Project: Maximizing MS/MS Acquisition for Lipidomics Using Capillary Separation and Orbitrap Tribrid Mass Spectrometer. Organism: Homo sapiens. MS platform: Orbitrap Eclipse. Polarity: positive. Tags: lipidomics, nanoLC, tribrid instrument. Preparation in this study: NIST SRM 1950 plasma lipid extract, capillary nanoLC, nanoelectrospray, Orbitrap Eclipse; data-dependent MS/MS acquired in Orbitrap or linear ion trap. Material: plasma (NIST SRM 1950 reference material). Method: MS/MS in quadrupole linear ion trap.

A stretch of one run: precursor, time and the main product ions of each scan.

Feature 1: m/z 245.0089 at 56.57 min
(54.9440 13) (69.0921 51)
(73.0400 3) (83.0130 16)
(96.8670 5) (98.9960 10)
(101.0550 5) (104.9500 4)
(108.9961 4) (111.0170 7)
(112.0370 5) (113.9760 4)
(115.0670 100) (116.9571 3)
(118.0060 4) (119.8571 5)
(123.1020 6) (132.1191 4)
(134.0730 8) (135.8901 3)
(141.0370 5) (145.0420 5)
(150.8841 3) (158.0880 4)
(159.9900 5) (160.9350 7)
(161.9460 31) (163.8840 9)
(173.7860 3) (187.0370 7)
(199.9771 4) (215.9120 9)
(217.9271 12) (227.9790 6)
(229.0901 6) (235.9840 9)

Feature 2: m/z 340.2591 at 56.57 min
(56.9070 43) (57.9370 18)
(58.9841 15) (68.9411 32)
(80.9990 11) (83.9670 12)
(88.9940 19) (97.0541 22)
(100.0341 100) (121.1201 19)
(123.0381 20) (128.1630 11)
(131.1231 19) (142.0660 12)
(161.1550 14) (175.0191 13)
(182.0751 31) (182.9890 13)
(209.0940 44) (210.1170 87)
(213.1480 52) (216.9501 19)
(226.0520 45) (227.0300 40)
(228.1410 16) (241.3061 17)
(253.9780 17) (256.1460 12)
(268.2960 11) (276.7171 15)
(280.7800 19) (294.8790 16)
(322.1931 37) (322.8800 13)
(323.3051 24) (326.3921 22)

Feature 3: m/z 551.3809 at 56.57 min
(73.0440 9) (86.0720 4)
(90.9660 8) (147.0791 3)
(148.9750 21) (149.8861 15)
(166.9931 21) (168.1241 7)
(221.1270 71) (222.0461 55)
(222.9290 3) (225.1010 47)
(226.0670 29) (227.0010 8)
(227.9610 4) (239.0670 100)
(240.0470 75) (281.1380 4)
(282.0050 4) (285.0490 4)
(295.1320 21) (296.1660 35)
(299.0211 23) (300.0310 35)
(313.1391 4) (314.0200 4)
(355.0430 6) (355.9410 9)
(359.9810 4) (368.9650 7)
(369.2980 5) (370.1440 38)
(449.2620 4) (491.9970 5)
(492.3260 34) (492.7831 3)

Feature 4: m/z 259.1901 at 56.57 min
(55.0060 28) (56.9701 69)
(57.9580 39) (58.9410 18)
(68.9870 20) (70.0170 30)
(71.0710 32) (85.0800 20)
(89.0780 24) (93.0811 32)
(95.0061 49) (97.0370 22)
(99.0531 32) (101.0781 82)
(105.0581 40) (110.9550 100)
(117.0270 36) (121.1440 31)
(123.1100 56) (129.0821 73)
(134.9970 33) (143.0841 24)
(146.9901 47) (156.9951 23)
(161.0450 61) (171.0961 26)
(173.0881 34) (175.1230 91)
(189.0500 48) (195.0340 27)
(198.9730 46) (200.9951 27)
(203.0860 28) (213.2330 22)
(217.1980 81) (241.2450 45)

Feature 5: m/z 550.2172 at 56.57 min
(72.9100 8) (91.0221 9)
(148.9770 21) (167.0171 10)
(168.9741 7) (221.0271 31)
(222.0251 33) (223.0061 39)
(224.0921 12) (225.0460 22)
(226.0610 23) (226.9841 18)
(238.9520 28) (240.0361 40)
(241.0980 36) (242.1610 13)
(295.1590 6) (296.1460 18)
(297.1050 16) (298.0550 16)
(298.9791 7) (299.7900 8)
(301.0490 16) (302.0540 16)
(356.0210 12) (357.0270 7)
(370.3200 8) (370.9340 8)
(371.2450 9) (371.8350 8)
(372.1820 14) (384.7260 100)
(426.7210 18) (427.0540 14)
(468.8860 21) (511.1500 9)

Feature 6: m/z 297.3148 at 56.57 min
(54.9431 26) (56.9570 38)
(67.0180 3) (68.9551 15)
(71.0880 10) (73.0080 22)
(74.0450 5) (75.0370 5)
(79.0100 3) (81.0551 12)
(83.0440 10) (83.9561 3)
(85.0340 10) (91.0200 22)
(92.0620 5) (93.0441 12)
(95.0070 5) (97.1131 10)
(99.1381 3) (109.0480 5)
(111.0220 12) (121.1170 7)
(123.1390 5) (135.0651 3)
(149.0630 3) (197.0650 3)
(225.0480 46) (226.0760 21)
(226.9491 100) (228.0081 7)
(229.0320 17) (230.7550 3)
(279.0441 4) (281.1020 17)
(282.7961 7) (283.1410 11)

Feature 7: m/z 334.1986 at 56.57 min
(57.0360 19) (79.9330 10)
(80.9110 34) (95.1001 16)
(102.1040 79) (110.9630 9)
(119.9150 10) (121.0751 18)
(123.1411 74) (143.0420 42)
(145.1770 17) (159.8671 8)
(161.8700 10) (163.9690 8)
(175.0690 10) (178.8870 11)
(189.1521 9) (193.1531 23)
(199.0270 14) (202.0111 100)
(216.8651 11) (227.1681 32)
(239.9170 10) (240.8900 9)
(243.1460 9) (245.2491 12)
(270.9770 8) (272.1600 10)
(274.0240 8) (288.0591 13)
(292.2501 20) (298.3530 13)
(299.2220 23) (301.9201 20)
(305.9590 19) (319.3150 13)

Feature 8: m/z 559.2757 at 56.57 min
(86.0740 7) (101.9990 7)
(104.1350 6) (132.9670 100)
(133.9661 26) (137.8680 8)
(144.0890 6) (159.8330 6)
(184.8851 11) (201.9370 6)
(223.9470 8) (230.2000 6)
(235.8030 20) (246.8590 8)
(253.9580 6) (271.0140 6)
(275.0530 13) (287.1650 9)
(324.2100 8) (330.3460 7)
(343.0670 7) (346.0110 6)
(351.0301 17) (351.7900 6)
(384.9521 13) (393.0640 6)
(400.8320 14) (401.3200 15)
(427.0041 17) (435.2570 5)
(454.3430 10) (469.0540 7)
(501.5721 9) (520.3940 8)
(525.1540 8) (542.2940 14)

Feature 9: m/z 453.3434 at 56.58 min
(58.9560 8) (83.9390 9)
(89.0110 9) (100.0240 13)
(102.9620 5) (123.0810 12)
(187.0130 5) (191.1930 6)
(201.9390 5) (202.8871 6)
(209.1591 17) (210.1341 33)
(213.1091 8) (226.1861 8)
(226.9900 15) (260.2851 5)
(271.2580 8) (276.7320 5)
(326.3720 7) (329.2390 9)
(336.0951 15) (337.4100 5)
(358.0990 7) (365.0861 11)
(366.6610 8) (369.0740 10)
(380.0401 5) (389.8100 5)
(393.2070 5) (396.1800 5)
(408.1420 6) (417.0410 5)
(434.9940 9) (435.3791 100)
(435.8021 6) (444.3490 10)

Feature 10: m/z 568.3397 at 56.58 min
(84.0511 5) (86.0910 13)
(88.9400 6) (92.9350 4)
(102.0000 7) (104.0850 52)
(123.0940 8) (173.1360 5)
(184.0800 100) (199.1210 6)
(202.1420 5) (234.8140 5)
(237.0171 5) (240.1840 4)
(284.9350 4) (286.1150 5)
(312.3080 12) (325.9220 5)
(333.2660 6) (339.8330 5)
(376.0090 4) (406.1060 5)
(421.1280 5) (435.9990 4)
(442.8470 6) (448.7330 4)
(453.0611 7) (460.1581 5)
(460.9550 4) (486.3790 6)
(504.9931 6) (509.0871 7)
(510.0380 4) (524.4110 6)
(540.9690 10) (550.2220 8)

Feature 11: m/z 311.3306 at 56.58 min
(56.9050 9) (69.0981 4)
(70.9890 5) (72.9650 19)
(85.0400 3) (91.0151 20)
(95.0660 2) (123.0341 2)
(221.1230 78) (225.0011 43)
(226.8940 4) (238.2890 7)
(239.0741 100)

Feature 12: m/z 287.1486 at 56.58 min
(55.0050 32) (57.0210 26)
(62.9020 19) (70.9600 10)
(81.0240 14) (85.0240 11)
(94.9520 8) (97.0940 7)
(99.0720 100) (111.0400 44)
(117.0881 17) (121.1421 8)
(123.0690 13) (124.8961 22)
(135.1410 9) (143.0120 7)
(145.0761 9) (146.9530 7)
(160.8880 17) (163.1470 16)
(171.1150 9) (173.1820 10)
(175.2250 8) (191.2110 9)
(199.0560 13) (205.0210 7)
(209.0160 7) (216.0780 14)
(217.0371 7) (217.7670 8)
(222.8270 7) (226.9740 16)
(231.0100 10) (259.2321 12)
(268.9940 32) (270.7791 10)

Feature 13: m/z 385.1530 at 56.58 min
(71.0051 13) (72.9950 5)
(74.0530 3) (91.0000 14)
(112.8460 3) (129.0180 55)
(147.0380 100) (149.0261 4)
(149.9620 3) (150.9500 4)
(166.8711 4) (201.9580 3)
(215.8470 3) (224.0900 9)
(225.0270 4) (226.0710 7)
(226.7870 3) (227.0970 10)
(228.0261 7) (239.0981 3)
(240.1601 6) (241.0610 9)
(245.2471 4) (246.8880 3)
(259.2211 5) (272.9911 3)
(284.7210 4) (285.1090 13)
(299.0901 9) (301.0640 3)
(302.0540 7) (302.8271 3)
(316.0621 3) (355.0870 29)
(370.1501 6) (373.0710 3)

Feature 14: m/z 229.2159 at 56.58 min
(42.9401 4) (54.9500 17)
(57.0111 11) (67.0660 8)
(68.9331 35) (71.0041 6)
(73.0351 4) (80.9390 5)
(83.0360 17) (85.1211 4)
(88.0550 16) (95.0380 17)
(97.0340 6) (98.9660 4)
(100.0041 100) (101.0570 3)
(104.9511 9) (108.0220 6)
(108.9920 6) (111.0850 5)
(114.0660 17) (114.9861 20)
(117.0790 3) (123.0880 4)
(128.9410 4) (130.9361 4)
(140.9931 4) (145.0410 3)
(147.0120 5) (151.0211 12)
(153.9721 3) (159.1270 8)
(173.0891 7) (183.1900 4)
(200.9910 9) (210.9411 7)

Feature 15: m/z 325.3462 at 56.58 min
(55.0111 10) (57.0300 100)
(58.9690 11) (67.0190 9)
(69.0170 56) (71.0300 80)
(81.0940 10) (83.1150 46)
(85.0441 68) (97.0020 36)
(101.0191 11) (109.0440 13)
(111.1531 21) (121.0871 18)
(123.0081 19) (125.0720 12)
(139.1700 10) (149.0280 21)
(155.0161 11) (157.0141 17)
(160.9640 12) (169.1621 12)
(171.0110 16) (186.9600 22)
(195.0021 11) (197.1650 13)
(202.0280 12) (214.9810 20)
(228.8990 11) (238.9790 17)
(241.1351 12) (251.1191 12)
(255.0721 11) (263.1731 9)
(267.2250 22) (307.2580 31)

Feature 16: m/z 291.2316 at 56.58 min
(54.9551 10) (56.9770 42)
(69.0280 7) (71.0081 7)
(83.0260 17) (89.1110 10)
(95.1091 14) (104.9870 17)
(106.9520 18) (109.1470 22)
(115.1340 11) (120.9800 100)
(122.1001 7) (123.1530 24)
(137.1110 12) (147.0001 15)
(149.0030 19) (151.1190 7)
(160.9990 8) (163.0621 13)
(173.1431 8) (175.0891 6)
(179.0130 29) (197.0860 25)
(201.0200 7) (203.0921 19)
(212.9461 14) (213.8211 8)
(217.1710 7) (231.0820 9)
(233.1960 9) (243.1240 8)
(245.2670 24) (255.2640 7)
(255.7211 9) (273.1780 21)

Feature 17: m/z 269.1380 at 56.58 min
(56.9930 49) (58.0800 16)
(66.9660 8) (69.0380 23)
(70.9450 17) (81.0170 17)
(83.0771 22) (84.9890 12)
(97.0010 11) (99.0400 25)
(106.9220 12) (109.0700 23)
(117.0000 10) (119.1210 11)
(122.9841 19) (129.9830 20)
(133.1791 15) (142.0630 47)
(145.1611 9) (147.0190 12)
(154.9810 15) (159.0450 10)
(165.0020 9) (169.1210 10)
(171.1561 13) (172.9290 12)
(185.2381 9) (186.9421 19)
(189.2160 11) (198.9160 10)
(201.1980 11) (211.0290 15)
(215.2241 14) (228.9100 100)
(243.0340 11) (253.1071 18)

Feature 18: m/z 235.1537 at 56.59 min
(57.0611 100) (94.9900 4)
(101.0800 5) (105.0610 3)
(107.0820 3) (109.1470 3)
(118.9760 2) (123.0170 7)
(133.1281 2) (147.1040 3)
(175.1600 3) (179.0961 80)
(217.0460 5) (218.1521 2)

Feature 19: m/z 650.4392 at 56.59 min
(86.0810 24) (89.0240 14)
(133.0830 19) (183.9621 100)
(188.1380 7) (191.0430 9)
(206.8650 11) (210.1260 7)
(223.0500 13) (225.1290 10)
(270.9380 9) (278.0360 6)
(281.1060 9) (333.2610 10)
(348.2530 7) (365.1011 6)
(375.3061 6) (389.7380 12)
(396.2851 9) (447.1130 8)
(455.4580 9) (491.0000 8)
(493.3091 8) (520.0440 18)
(522.9910 7) (528.3441 9)
(532.8570 7) (539.2600 8)
(557.3980 8) (590.9100 8)
(597.8860 10) (613.4790 8)
(618.4991 10) (619.1190 6)
(621.2810 11) (632.4630 6)

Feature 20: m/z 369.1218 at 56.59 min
(55.0030 4) (57.0040 15)
(71.0401 17) (72.0761 9)
(72.9590 80) (73.9270 19)
(74.9860 6) (91.0630 65)
(91.9640 20) (101.0590 45)
(102.0100 9) (111.0461 58)
(112.0570 19) (129.0480 81)
(130.0341 24) (147.0831 30)
(148.0491 18) (149.0390 15)
(150.0430 22) (151.0200 18)
(166.9960 12) (168.0280 14)
(168.9550 8) (170.0500 6)
(268.9631 12) (270.0590 17)
(282.0491 4) (284.0670 9)
(285.0520 39) (286.0520 100)
(299.8820 18) (300.1970 6)
(301.2350 6) (301.9940 21)
(356.0031 59) (357.7010 22)

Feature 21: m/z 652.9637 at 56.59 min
(173.0530 5) (317.1561 5)
(356.3950 7) (356.7160 8)
(384.2000 5) (385.0140 15)
(386.8780 4) (399.9900 9)
(426.9311 29) (439.2260 5)
(440.6530 7) (441.4761 9)
(442.0670 5) (443.2501 6)
(453.3970 9) (456.7210 4)
(468.4830 6) (468.9280 40)
(472.7990 5) (483.8630 18)
(484.9870 7) (488.8990 10)
(510.7430 21) (511.0840 30)
(514.8740 8) (515.6580 8)
(516.5750 5) (525.7971 44)
(526.2001 28) (529.0020 4)
(531.0441 7) (552.9890 100)
(553.4770 12) (584.5750 5)
(584.9860 17) (635.3560 10)

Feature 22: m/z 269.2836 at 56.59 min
(54.9761 34) (56.9850 11)
(69.0480 4) (80.9680 5)
(83.0760 5) (85.1000 3)
(97.0930 5) (99.0630 100)
(107.1110 2) (109.0650 3)
(111.0770 2) (125.1061 4)
(153.0211 2) (241.1330 2)

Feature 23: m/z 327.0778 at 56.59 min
(57.0210 4) (72.9771 8)
(83.0161 3) (85.0661 3)
(88.9571 2) (91.0131 6)
(95.0570 5) (98.9610 20)
(152.9610 3) (154.0301 6)
(166.9861 3) (171.9001 3)
(175.0731 2) (201.8741 3)
(221.1241 81) (225.0900 32)
(227.1150 3) (228.9740 2)
(234.0791 2) (239.1190 100)
(268.1720 3)

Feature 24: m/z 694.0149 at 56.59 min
(85.9481 13) (356.7730 11)
(366.7120 10) (383.7020 15)
(384.1440 17) (400.0300 9)
(418.9810 27) (438.1210 20)
(440.7490 15) (441.7491 22)
(465.4171 19) (468.1521 45)
(482.1640 12) (482.7970 11)
(502.9420 9) (509.9070 36)
(510.2620 21) (510.9010 9)
(513.7390 11) (514.7890 10)
(524.9440 46) (525.9570 17)
(551.5831 20) (551.9070 100)
(552.4050 30) (553.1250 10)
(556.9620 17) (557.8301 9)
(563.9420 11) (580.4150 15)
(581.1510 12) (584.0101 26)
(633.7191 9) (634.0190 25)
(652.2210 10) (667.7300 20)

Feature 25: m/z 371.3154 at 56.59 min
(57.0510 6) (71.0470 8)
(73.0300 76) (74.9720 24)
(91.0691 82) (92.0050 6)
(93.0240 19) (101.0000 11)
(111.0210 23) (112.1130 16)
(129.0090 28) (129.9870 12)
(130.9770 7) (133.0071 6)
(148.0340 9) (149.0610 15)
(151.0831 13) (166.9711 11)
(168.9281 11) (182.9231 7)
(187.0360 11) (225.0520 6)
(245.1080 5) (252.1061 5)
(268.9521 6) (271.0230 22)
(284.9920 44) (286.1130 12)
(286.9441 100) (299.2730 7)
(300.8590 11) (301.2410 9)
(302.9220 12) (337.1981 5)
(355.0590 33) (357.0771 42)

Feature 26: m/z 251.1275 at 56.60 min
(54.9800 2) (56.9450 11)
(58.9680 100) (77.0921 2)
(82.9660 3) (93.0691 2)
(95.1230 11) (98.8710 23)
(105.1081 5) (117.1490 2)
(119.9450 11) (148.9731 31)
(153.0330 8) (163.0801 6)
(168.9960 3) (174.9790 3)
(177.0780 3) (191.1420 4)
(205.0891 3) (209.0130 2)
(228.0451 3) (232.9421 5)
(233.2470 5)

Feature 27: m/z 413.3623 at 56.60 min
(57.0760 50) (58.9670 15)
(70.9140 21) (71.8871 14)
(85.0870 70) (86.0990 18)
(97.0040 20) (101.0790 71)
(111.0021 100) (114.0110 10)
(115.1500 17) (121.0670 21)
(123.0610 17) (124.1040 14)
(142.1091 13) (147.0520 51)
(156.8120 12) (189.1430 42)
(191.0830 10) (199.8851 15)
(202.2500 21) (202.9541 28)
(225.0020 18) (226.2080 13)
(251.8841 19) (271.2700 13)
(276.7111 17) (301.1480 90)
(322.0310 11) (332.3711 15)
(337.1910 14) (355.7200 15)
(356.6800 13) (359.1610 22)
(371.0190 24) (396.3690 26)

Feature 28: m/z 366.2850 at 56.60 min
(54.9981 17) (59.0360 40)
(68.9450 24) (80.9930 31)
(84.1001 20) (88.0551 17)
(95.1330 13) (101.0350 100)
(101.9970 13) (113.9001 11)
(123.0110 18) (135.1071 11)
(138.1130 10) (145.1321 24)
(157.0860 27) (165.9790 13)
(174.8461 14) (202.1940 16)
(204.0960 15) (224.9281 20)
(236.1470 10) (246.3040 15)
(248.0520 15) (261.0101 14)
(263.1260 13) (283.2350 12)
(285.0420 35) (303.0370 11)
(305.2020 11) (306.2451 16)
(317.2380 10) (324.2190 16)
(330.0080 13) (332.6950 18)
(342.9880 12) (349.2610 26)

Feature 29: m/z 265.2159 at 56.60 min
(55.0060 29) (56.9841 100)
(69.0221 50) (70.9400 18)
(81.0731 31) (83.0560 37)
(85.0151 39) (87.0301 24)
(95.0301 35) (96.9740 74)
(109.0650 73) (111.0570 18)
(121.0581 97) (123.1290 45)
(124.9001 16) (130.9710 30)
(135.0670 47) (136.9750 18)
(147.1920 24) (149.0090 99)
(152.9470 23) (159.0060 52)
(163.1460 29) (163.9121 26)
(177.1111 40) (180.9020 38)
(190.9920 18) (194.9910 36)
(201.1190 30) (205.1650 83)
(207.1850 16) (209.1330 29)
(219.0780 20) (223.2741 18)
(229.2701 42) (247.2121 41)

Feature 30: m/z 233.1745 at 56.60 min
(54.9500 12) (56.8931 100)
(58.9101 25) (67.0111 18)
(68.9820 36) (81.0481 12)
(86.0920 10) (95.0181 19)
(97.0561 23) (99.9950 21)
(101.1051 13) (104.9011 35)
(107.0350 18) (131.0570 16)
(135.0750 31) (145.0430 56)
(156.9480 11) (158.9650 47)
(160.9880 33) (162.2091 14)
(162.9890 76) (167.9030 15)
(170.9731 14) (173.0410 16)
(175.1350 13) (177.0050 19)
(186.8311 23) (189.1170 19)
(191.1420 15) (201.0941 10)
(214.8630 21) (215.1980 56)
(217.0400 50) (218.1601 15)
(218.7530 26) (219.0910 40)

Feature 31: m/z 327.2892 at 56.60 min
(56.9830 7) (59.0281 4)
(67.0230 4) (71.0480 5)
(76.9850 2) (85.0781 4)
(95.0960 10) (99.0260 100)
(111.0021 2) (112.9701 4)
(121.1010 2) (131.0371 2)
(151.9640 9) (152.9630 23)
(171.0981 5) (175.0151 13)
(214.9730 4) (226.9700 2)
(228.1661 5) (228.9980 7)
(232.8740 17) (233.1760 14)
(251.0820 16) (267.1050 2)
(284.9070 2) (308.9970 3)
(309.3410 3)

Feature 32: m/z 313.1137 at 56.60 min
(56.9221 5) (72.9641 3)
(79.0600 4) (81.1160 38)
(90.9950 100) (92.0461 58)
(99.0650 7) (148.9790 44)
(150.0090 34) (153.1380 3)
(225.1000 78) (226.0200 8)
(242.1400 2)

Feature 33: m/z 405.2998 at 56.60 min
(57.0300 66) (70.9780 96)
(73.0320 26) (81.0470 29)
(102.0680 43) (108.9850 12)
(123.1430 39) (148.8710 95)
(167.0480 26) (168.9211 16)
(179.1180 14) (193.0201 13)
(202.2291 22) (221.0410 20)
(222.1150 13) (222.9460 57)
(224.0271 46) (224.8880 25)
(226.0470 100) (227.0331 86)
(227.8000 31) (228.1631 38)
(240.0961 49) (241.0601 54)
(242.0961 62) (284.1021 16)
(285.0250 13) (294.9400 13)
(296.2680 26) (297.0510 14)
(298.1380 89) (299.6760 14)
(302.1100 40) (315.9691 35)
(317.8770 14) (341.1810 16)

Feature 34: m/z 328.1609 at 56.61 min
(57.0670 5) (71.0310 2)
(73.0440 8) (89.9720 2)
(91.1250 6) (99.0330 13)
(153.9640 3) (215.9450 2)
(221.0910 67) (225.0100 18)
(227.0760 3) (229.1220 3)
(233.8840 3) (234.2280 4)
(238.0770 3) (239.0681 100)
(310.0780 3)

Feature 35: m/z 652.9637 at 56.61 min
(86.0660 27) (155.9480 13)
(270.1740 13) (323.2100 16)
(356.7390 21) (358.0190 22)
(361.1690 28) (380.0970 13)
(385.8851 83) (386.2090 13)
(400.4240 12) (400.7980 24)
(426.7960 29) (442.7231 41)
(464.9690 13) (467.8221 12)
(469.0950 15) (469.6520 26)
(469.9780 27) (479.0341 16)
(482.2360 14) (483.1170 15)
(483.8090 14) (484.1461 13)
(484.9041 25) (493.4570 15)
(511.6780 73) (512.0110 63)
(526.8340 99) (529.8080 13)
(536.3110 13) (551.3910 13)
(553.8710 100) (554.2060 39)
(567.2900 25) (585.9430 68)

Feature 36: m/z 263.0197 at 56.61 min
(57.0330 25) (59.0160 20)
(66.9750 16) (68.9851 33)
(80.9890 24) (93.0081 19)
(95.0741 20) (109.1110 30)
(114.0280 24) (123.1461 25)
(133.1561 31) (135.0530 18)
(137.0870 32) (144.8770 58)
(147.0050 19) (148.9611 24)
(151.0250 24) (159.8611 32)
(161.0130 62) (161.8060 26)
(162.8131 79) (163.1580 34)
(175.0670 30) (179.1381 24)
(179.8480 15) (189.1050 29)
(190.8161 20) (193.1561 30)
(203.1631 21) (207.1420 26)
(216.9971 86) (217.9010 47)
(219.0040 100) (235.0921 18)
(244.8321 36) (245.2741 34)

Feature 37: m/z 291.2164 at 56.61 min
(57.0370 46) (58.9321 20)
(69.0471 21) (70.9601 20)
(73.9660 8) (81.0710 12)
(84.9950 18) (89.0440 18)
(94.9500 26) (101.0810 9)
(105.0810 25) (107.0901 9)
(109.1440 21) (118.9060 12)
(121.0070 100) (133.0891 22)
(134.9990 13) (136.8950 9)
(142.0591 8) (147.1811 10)
(149.1840 9) (161.0380 15)
(163.1200 15) (178.9741 23)
(196.9370 31) (197.2530 30)
(213.1700 14) (214.8800 7)
(218.9450 9) (231.0030 14)
(234.9111 8) (243.1721 11)
(245.3090 24) (248.9791 7)
(255.1120 8) (273.2121 28)

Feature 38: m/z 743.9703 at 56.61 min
(85.9371 34) (107.9930 20)
(148.0871 22) (184.1610 30)
(222.9320 31) (244.1390 24)
(275.1891 29) (280.8810 21)
(287.0040 29) (310.7141 21)
(343.1160 21) (356.8330 23)
(358.9861 39) (370.6990 20)
(377.1430 31) (411.1460 38)
(412.8250 59) (428.0950 30)
(430.4720 33) (454.8470 28)
(464.5571 34) (469.5070 34)
(469.8611 27) (472.2390 44)
(493.1031 20) (496.1981 26)
(537.4261 25) (538.9150 100)
(539.2450 77) (565.7581 48)
(578.9230 56) (620.7170 39)
(621.0230 37) (624.1220 19)
(700.1790 22) (709.2950 23)

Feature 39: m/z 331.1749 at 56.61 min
(54.9231 5) (57.0780 4)
(69.0870 3) (69.8850 3)
(71.0010 3) (81.1130 3)
(82.9890 7) (85.0010 5)
(86.0621 5) (91.0351 11)
(99.0210 100) (101.0120 5)
(104.9400 5) (108.0890 7)
(111.0040 3) (112.9760 2)
(116.9630 3) (123.0631 3)
(129.0180 3) (149.0050 11)
(160.9621 5) (173.0420 5)
(175.0020 3) (176.9240 10)
(194.9050 3) (201.1901 4)
(205.2550 3) (226.1220 4)
(228.9741 35) (241.0780 5)
(241.9241 3) (243.2021 3)
(271.1210 36) (275.1341 3)
(313.0530 4) (313.3560 3)

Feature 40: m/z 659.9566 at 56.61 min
(69.9810 13) (166.0610 13)
(203.9680 15) (245.2050 16)
(275.0840 14) (285.0201 23)
(313.7360 15) (341.4151 24)
(372.1501 34) (397.7410 26)
(409.9581 27) (422.2281 10)
(424.7870 59) (452.1010 18)
(463.5670 13) (466.9101 65)
(479.7450 13) (480.7720 10)
(489.0560 12) (492.8380 14)
(493.8481 100) (495.4901 13)
(505.2200 11) (508.7161 39)
(511.0410 15) (522.8340 27)
(525.6070 19) (535.8250 99)
(536.2500 21) (555.2780 21)
(568.0730 11) (600.3630 12)
(608.8650 11) (610.0220 12)
(617.6360 29) (617.9840 50)
